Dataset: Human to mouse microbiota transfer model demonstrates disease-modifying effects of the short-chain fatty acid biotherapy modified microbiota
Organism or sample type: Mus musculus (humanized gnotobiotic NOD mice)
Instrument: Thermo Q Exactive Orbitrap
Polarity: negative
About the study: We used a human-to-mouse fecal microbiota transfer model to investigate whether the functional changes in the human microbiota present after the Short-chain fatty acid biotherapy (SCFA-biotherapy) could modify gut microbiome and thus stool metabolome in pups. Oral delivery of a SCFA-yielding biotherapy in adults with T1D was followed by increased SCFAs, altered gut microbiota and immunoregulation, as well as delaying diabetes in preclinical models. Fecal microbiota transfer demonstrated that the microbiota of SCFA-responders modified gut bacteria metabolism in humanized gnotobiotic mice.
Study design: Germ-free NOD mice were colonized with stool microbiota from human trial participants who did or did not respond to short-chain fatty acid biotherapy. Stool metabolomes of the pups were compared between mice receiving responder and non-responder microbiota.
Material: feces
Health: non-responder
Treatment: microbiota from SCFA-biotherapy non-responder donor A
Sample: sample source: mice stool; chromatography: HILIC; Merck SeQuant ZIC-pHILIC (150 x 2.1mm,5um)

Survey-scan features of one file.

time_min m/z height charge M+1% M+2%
4.69 329.1970 2.1e6 - - -
4.69 315.1453 2.0e6 - - -
4.69 443.2287 1.9e6 - - -
4.69 444.2611 1.9e6 - - -
4.69 169.0870 1.8e6 - - -
4.69 461.2898 1.8e6 - - -
4.69 464.3043 1.7e6 - - -
4.69 326.1718 1.7e6 - - -
4.69 157.0868 1.7e6 - - -
4.69 233.6047 1.6e6 - - -
4.69 211.0979 1.6e6 - - -
4.69 609.5097 1.5e6 - - -
4.69 426.2220 1.4e6 - - -
4.69 237.1133 1.4e6 - - -
4.69 355.2120 1.4e6 - - -
4.69 263.1575 1.4e6 - - -
4.69 411.2048 1.4e6 - - -
4.69 293.1331 1.4e6 - - -
4.69 496.2366 1.3e6 - - -
4.69 205.0985 1.2e6 - - -
4.69 236.6223 1.2e6 - - -
4.69 197.0918 1.2e6 - - -
4.69 199.5866 8.7e5 - - -
4.71 365.1967 2.3e6 - - -
4.71 264.6235 2.3e6 - - -
4.71 507.5937 2.2e6 - - -
4.71 247.6148 2.1e6 - - -
4.71 539.2500 2.1e6 - - -
4.71 235.1521 2.1e6 - - -
4.71 264.1383 2.0e6 - - -
4.71 228.0916 1.9e6 - - -
4.71 185.1183 1.8e6 - - -
4.71 339.1791 1.8e6 - - -
4.71 374.1715 1.7e6 - - -
4.71 455.1753 1.6e6 - - -
4.71 170.0948 1.6e6 - - -
4.71 206.0780 1.5e6 - - -
4.71 229.1454 1.5e6 - - -
4.71 197.1181 1.5e6 - - -
4.71 187.0970 1.5e6 - - -
4.71 195.1010 1.3e6 - - -
4.71 332.1175 1.3e6 - - -
4.71 120.0124 1.2e6 - - -
4.71 214.1216 1.2e6 - - -
4.71 269.1395 1.2e6 - - -
4.71 213.1131 1.1e6 - - -
4.71 349.1648 1.1e6 - - -
4.72 283.1890 1.7e6 - - -
4.72 271.1287 1.5e6 - - -
4.72 272.1354 1.4e6 - - -
4.72 128.0843 1.4e6 - - -
4.72 399.2010 1.2e6 - - -
4.72 363.1792 1.2e6 - - -
4.72 283.0958 1.1e6 - - -
4.72 207.1132 9.6e5 - - -
4.74 305.6271 2.2e6 - - -
4.75 219.1756 8.0e5 - - -
4.77 472.3510 8.9e5 - - -
4.77 235.1705 7.9e5 - - -
4.78 449.3274 1.0e6 - - -
4.78 490.3611 8.8e5 - - -
4.78 237.0404 8.2e5 - - -
4.78 556.3274 7.4e5 - - -
4.78 305.0668 7.1e5 - - -
4.80 283.1341 2.0e6 - - -
4.80 465.3034 1.1e6 - - -
4.80 112.9855 9.5e5 - - -
4.80 487.3069 7.0e5 - - -
4.81 563.3228 1.1e6 - - -
4.83 279.0872 1.6e6 - - -
4.83 459.2788 1.4e6 - - -
4.83 425.2883 1.3e6 - - -
4.83 486.3314 1.2e6 - - -
4.83 277.0722 1.1e6 - - -
4.83 377.1722 1.1e6 - - -
4.83 619.4226 6.3e5 - - -
4.85 367.1751 9.2e5 - - -
4.85 338.1718 8.4e5 - - -
4.85 371.1835 7.7e5 - - -
4.86 276.6385 2.5e6 2 31 -
4.86 432.2419 2.4e6 - - -
4.86 379.2124 2.1e6 - - -
4.86 539.2504 1.9e6 - - -
4.86 214.1084 1.8e6 - - -
4.86 359.1261 1.7e6 - - -
4.86 129.0921 1.7e6 - - -
4.86 369.1918 1.6e6 - - -
4.86 343.1775 1.5e6 - - -
4.86 253.1082 1.5e6 - - -
4.86 364.1874 1.4e6 - - -
4.86 361.1405 1.2e6 - - -
4.86 417.2487 1.2e6 - - -
4.86 347.0772 1.1e6 - - -
4.86 245.1394 1.1e6 - - -
4.86 275.1869 1.0e6 - - -
4.86 229.1082 1.0e6 - - -
4.86 187.0978 9.2e5 - - -
4.86 319.1292 9.1e5 - - -
4.86 295.1141 8.9e5 - - -
4.86 227.0928 8.8e5 - - -
4.86 422.1927 8.7e5 - - -
4.86 267.1598 8.4e5 - - -
4.86 347.2082 8.3e5 - - -
4.86 285.1348 7.9e5 - - -
4.86 363.1806 7.9e5 - - -
4.86 277.1221 7.7e5 - - -
4.86 292.1191 6.4e5 - - -
4.88 503.2514 2.5e6 - - -
4.88 401.2178 2.4e6 - - -
4.88 330.2036 2.3e6 - - -
4.88 315.1808 2.3e6 - - -
4.88 219.5878 2.0e6 - - -
4.88 390.1669 2.0e6 - - -
4.88 318.1502 2.0e6 - - -
4.88 289.1118 2.0e6 - - -
4.88 403.2333 1.9e6 - - -
4.88 157.0870 1.9e6 - - -
4.88 150.0974 1.8e6 - - -
4.88 405.1615 1.6e6 - - -
4.88 222.5931 1.6e6 - - -
4.88 235.0812 1.5e6 - - -
4.88 255.1602 1.5e6 - - -
4.88 211.0813 1.4e6 - - -
4.88 313.1657 1.4e6 - - -
4.88 202.0758 1.4e6 - - -
4.88 397.1864 1.4e6 - - -
4.88 224.6089 1.4e6 - - -
4.88 236.0901 1.4e6 - - -
4.88 448.2373 1.3e6 - - -
4.88 387.1531 1.2e6 - - -
4.88 264.6235 1.2e6 - - -
4.88 240.0885 1.1e6 - - -
4.88 251.1221 1.1e6 - - -
4.88 253.1447 1.0e6 - - -
4.88 173.1183 1.0e6 - - -
4.88 334.1775 9.9e5 - - -
4.88 342.1993 9.9e5 - - -
4.88 350.1243 9.1e5 - - -
4.88 185.1185 8.9e5 - - -
4.88 244.6056 8.6e5 - - -
4.88 191.1001 8.5e5 - - -
4.88 317.1608 7.5e5 - - -
4.88 358.1431 7.3e5 - - -
4.88 253.1199 6.9e5 - - -
4.89 393.1670 2.0e6 - - -
4.89 317.1970 1.9e6 - - -
4.89 278.1034 1.8e6 - - -
4.89 257.1758 1.8e6 - - -
4.89 201.1132 1.7e6 - - -
4.89 324.1578 1.7e6 - - -
4.89 355.1761 1.7e6 - - -
4.89 441.2140 1.7e6 - - -
4.89 389.1930 1.5e6 - - -
4.89 327.1816 1.5e6 - - -
4.89 336.1575 1.4e6 - - -
4.89 289.1656 1.4e6 - - -
4.89 439.1988 1.3e6 - - -
4.89 241.1449 1.3e6 - - -
4.89 284.1129 1.2e6 - - -
4.89 533.2616 1.2e6 - - -
4.89 266.1271 1.2e6 - - -
4.89 304.1203 1.1e6 - - -
4.89 205.6009 1.1e6 - - -
4.89 306.0983 1.1e6 - - -
4.89 380.2524 1.0e6 - - -
4.89 247.5987 9.9e5 - - -
4.89 271.6263 9.5e5 - - -
4.89 440.1815 8.9e5 - - -
4.89 301.1654 8.7e5 - - -
4.89 215.1113 8.4e5 - - -
4.89 242.1868 8.2e5 - - -
4.89 320.1139 8.1e5 - - -
4.89 461.1932 7.6e5 - - -
4.89 284.1268 7.4e5 - - -
4.89 237.0780 6.9e5 - - -
4.89 295.1552 5.9e5 - - -
4.91 299.1497 1.9e6 - - -
4.91 193.0706 1.8e6 - - -
4.91 325.1412 1.7e6 - - -
4.91 393.2645 1.6e6 - - -
4.91 287.0565 1.2e6 - - -
4.91 450.2238 1.2e6 - - -
4.91 316.1873 1.1e6 - - -
4.91 477.1954 1.1e6 - - -
4.91 287.1497 1.0e6 - - -
4.91 255.1355 9.8e5 - - -
4.91 349.2012 9.1e5 - - -
4.91 214.0732 7.9e5 - - -
4.91 329.0669 6.9e5 - - -
4.91 376.1038 6.5e5 - - -
4.91 114.0560 6.4e5 - - -
4.91 270.1351 6.3e5 - - -
4.91 345.1682 6.1e5 - - -
4.91 363.0721 5.7e5 - - -
4.91 257.1143 5.6e5 - - -
4.92 353.1727 2.1e6 - - -
4.92 409.2592 2.0e6 - - -
4.92 381.2283 1.7e6 1 31 -
4.92 373.1870 1.7e6 - - -
4.92 379.1029 1.4e6 - - -
4.92 200.0930 1.4e6 - - -
4.92 185.1061 1.3e6 - - -
4.92 307.0834 1.3e6 - - -
4.92 259.1554 1.3e6 - - -
4.92 327.1031 1.2e6 - - -
4.92 356.1826 1.1e6 - - -
4.92 175.0977 1.1e6 - - -
4.92 349.0934 1.1e6 - - -
4.92 336.1081 9.7e5 - - -
4.92 268.0824 9.3e5 - - -
4.92 202.5956 9.0e5 - - -
4.92 296.1139 8.1e5 - - -
4.92 360.1084 7.9e5 - - -
4.92 265.0719 7.8e5 - - -
4.92 359.1839 7.6e5 - - -
4.92 449.1085 7.2e5 - - -
4.92 335.1252 6.0e5 - - -
4.92 385.1865 5.8e5 - - -
4.92 303.1816 5.7e5 - - -
4.94 293.0671 2.2e6 - - -
4.94 377.0875 2.0e6 - - -
4.94 357.2143 1.7e6 - - -
4.94 421.1603 1.2e6 - - -
4.94 309.0974 1.0e6 - - -
4.94 348.1088 9.6e5 - - -
4.94 280.1190 6.5e5 - - -
4.95 371.2191 2.1e6 - - -
4.95 297.1468 1.6e6 - - -
4.95 283.0823 8.8e5 - - -
4.95 318.0982 8.4e5 - - -
4.95 267.0873 8.4e5 - - -
4.95 209.0455 6.6e5 - - -
4.95 366.1187 6.1e5 - - -
4.95 266.1033 6.0e5 - - -
4.95 352.1766 5.8e5 - - -
4.95 448.1618 5.7e5 - - -
4.95 364.1406 5.6e5 - - -
4.95 281.1021 4.6e5 - - -
4.97 429.2002 8.5e5 - - -
4.97 235.0617 7.4e5 - - -
4.97 280.0827 7.4e5 - - -
4.97 322.0933 6.6e5 - - -
4.97 333.1464 5.8e5 - - -
4.97 365.0873 5.8e5 - - -
4.97 483.3114 5.2e5 - - -
4.97 301.0745 5.0e5 - - -
4.97 434.1459 4.9e5 - - -
4.97 202.1085 4.7e5 - - -
4.98 224.0929 2.4e6 - - -
4.98 303.0901 2.3e6 - - -
4.98 337.0924 1.4e6 - - -
4.98 294.0980 1.4e6 - - -
4.98 257.1387 8.2e5 - - -
4.98 208.0615 6.4e5 - - -
4.98 339.1080 6.3e5 - - -
4.98 400.1960 5.5e5 - - -
4.98 138.0560 3.7e5 - - -
5.00 129.0557 1.8e6 - - -
5.00 378.1188 1.7e6 - - -
5.00 257.0670 1.4e6 - - -
5.00 304.1341 1.3e6 - - -
5.00 367.1028 1.1e6 - - -
5.00 341.0875 1.0e6 - - -
5.00 322.1293 9.8e5 - - -
5.00 238.0719 8.9e5 - - -
5.00 335.0776 8.7e5 - - -
5.00 351.1085 6.2e5 - - -
5.00 235.1086 6.1e5 - - -
5.00 364.1040 6.1e5 - - -
5.00 397.1132 5.0e5 - - -
5.00 396.1287 3.5e5 - - -
5.00 318.0663 3.3e5 - - -
5.01 226.1084 8.1e5 - - -
5.01 232.0630 6.3e5 - - -
5.01 305.0672 5.8e5 - - -
5.01 406.1975 5.2e5 - - -
5.01 247.1112 5.0e5 - - -
5.03 325.0932 1.5e6 - - -
5.03 311.0774 1.3e6 - - -
5.03 270.0977 1.0e6 - - -
5.03 281.1151 8.8e5 - - -
5.03 281.0668 7.9e5 - - -
5.03 225.0769 7.7e5 - - -
5.03 184.0979 5.6e5 - - -
5.03 193.0507 5.2e5 - - -
5.03 404.1356 5.0e5 - - -
5.03 433.1134 4.8e5 - - -
5.03 206.0820 4.5e5 - - -
5.03 472.3508 4.3e5 - - -
5.03 227.1400 3.6e5 - - -
5.03 153.0557 2.8e5 - - -
5.03 329.2499 2.7e5 - - -
5.04 195.0299 9.4e5 - - -
5.04 289.1283 7.2e5 - - -
5.04 465.3033 6.0e5 - - -
5.04 183.0492 5.4e5 - - -
5.04 265.1195 4.0e5 - - -
5.04 486.3303 3.4e5 - - -
5.04 265.0356 2.9e5 - - -
5.06 293.1511 1.5e6 - - -
5.06 556.3250 6.7e5 - - -
5.06 394.1143 6.3e5 - - -
5.06 282.0982 5.6e5 - - -
5.06 353.0874 5.2e5 - - -
5.06 809.4678 4.5e5 - - -
5.06 403.2702 4.2e5 - - -
5.06 169.0506 2.9e5 - - -
5.07 338.1244 7.3e5 - - -
5.07 266.0669 5.8e5 - - -
5.07 96.9697 3.9e5 - - -
5.07 299.0563 3.7e5 - - -
5.07 194.0458 3.5e5 - - -
5.09 297.0976 9.5e5 - - -
5.09 207.0666 5.1e5 - - -
5.09 192.0668 4.6e5 - - -
5.09 363.1087 3.9e5 - - -
5.09 305.0868 3.7e5 - - -
5.09 432.1293 3.4e5 - - -
5.09 167.0200 3.1e5 - - -
5.09 332.0791 2.8e5 - - -
5.10 605.4054 1.2e6 - - -
5.10 391.2859 6.4e5 - - -
5.10 394.1485 3.4e5 - - -
5.10 268.1190 3.4e5 - - -
5.12 272.1614 5.5e5 - - -
5.12 379.1507 4.3e5 - - -
5.12 313.1655 3.5e5 - - -
5.12 230.1395 3.4e5 - - -
5.12 511.1243 3.3e5 - - -
5.12 344.1131 3.1e5 - - -
5.12 259.1305 2.9e5 - - -
5.13 215.1400 8.5e5 - - -
5.13 365.1358 7.4e5 - - -
5.13 237.0599 5.8e5 - - -
5.13 321.1466 5.0e5 - - -
5.13 393.2276 4.0e5 - - -
5.13 169.0982 3.3e5 - - -
5.15 244.0829 8.6e5 - - -
5.15 348.1405 4.8e5 - - -
5.15 298.1157 3.7e5 - - -
5.15 227.1397 3.7e5 - - -
5.15 265.1445 3.4e5 - - -
5.15 269.2487 2.7e5 - - -
5.16 459.3752 8.2e5 - - -
5.16 335.1263 6.0e5 - - -
5.16 501.3577 3.6e5 - - -
5.16 466.2928 3.5e5 - - -
5.16 327.1570 3.3e5 - - -
5.18 248.0577 4.7e5 - - -
5.18 159.1026 4.6e5 - - -
5.18 249.0420 3.7e5 - - -
5.18 143.0713 2.8e5 - - -
5.19 405.0495 9.8e5 - - -
5.19 290.1031 5.9e5 - - -
5.19 213.1318 3.9e5 - - -
5.19 216.0875 3.2e5 - - -
5.19 243.1269 3.1e5 - - -
5.19 318.0664 2.8e5 - - -
5.21 319.0747 6.8e5 - - -
5.21 391.1781 4.1e5 - - -
5.21 250.1081 3.4e5 - - -
5.21 301.0926 3.1e5 - - -
5.22 219.1754 6.1e5 - - -
5.22 515.2944 5.7e5 - - -
5.22 420.1295 4.0e5 - - -
5.22 279.0995 3.9e5 - - -
5.22 303.0730 2.9e5 - - -
5.22 258.0979 2.6e5 - - -
5.24 301.1651 5.1e5 - - -
5.24 277.1217 4.9e5 - - -
5.24 309.1463 4.1e5 - - -
5.24 329.1040 3.4e5 - - -
5.24 354.1192 3.0e5 - - -
5.25 229.1445 1.0e6 - - -
5.25 324.0806 6.6e5 - - -
5.25 312.1086 5.3e5 - - -
5.25 303.1807 3.4e5 - - -
5.25 320.0776 3.1e5 - - -
5.25 317.0677 2.8e5 - - -
5.25 433.1131 2.3e5 - - -
5.27 375.1777 1.1e6 1 31 -
5.27 324.1080 7.5e5 - - -
5.27 304.0686 4.0e5 - - -
5.27 269.1151 3.0e5 - - -
5.29 260.1140 5.4e5 - - -
5.29 500.3097 4.4e5 - - -
5.29 199.0975 3.4e5 - - -
5.29 609.1451 3.1e5 - - -
5.29 377.2174 3.0e5 - - -
5.29 130.0872 2.4e5 - - -
5.30 210.0772 1.1e6 - - -
5.30 300.1086 4.7e5 - - -
5.30 374.0887 3.1e5 - - -
5.30 396.1017 3.1e5 - - -
5.30 375.2745 2.6e5 - - -
5.32 153.0557 3.5e5 - - -
5.32 114.9362 3.2e5 - - -
5.32 102.0640 3.1e5 - - -
5.32 396.1287 2.8e5 - - -
5.32 225.1607 2.7e5 - - -
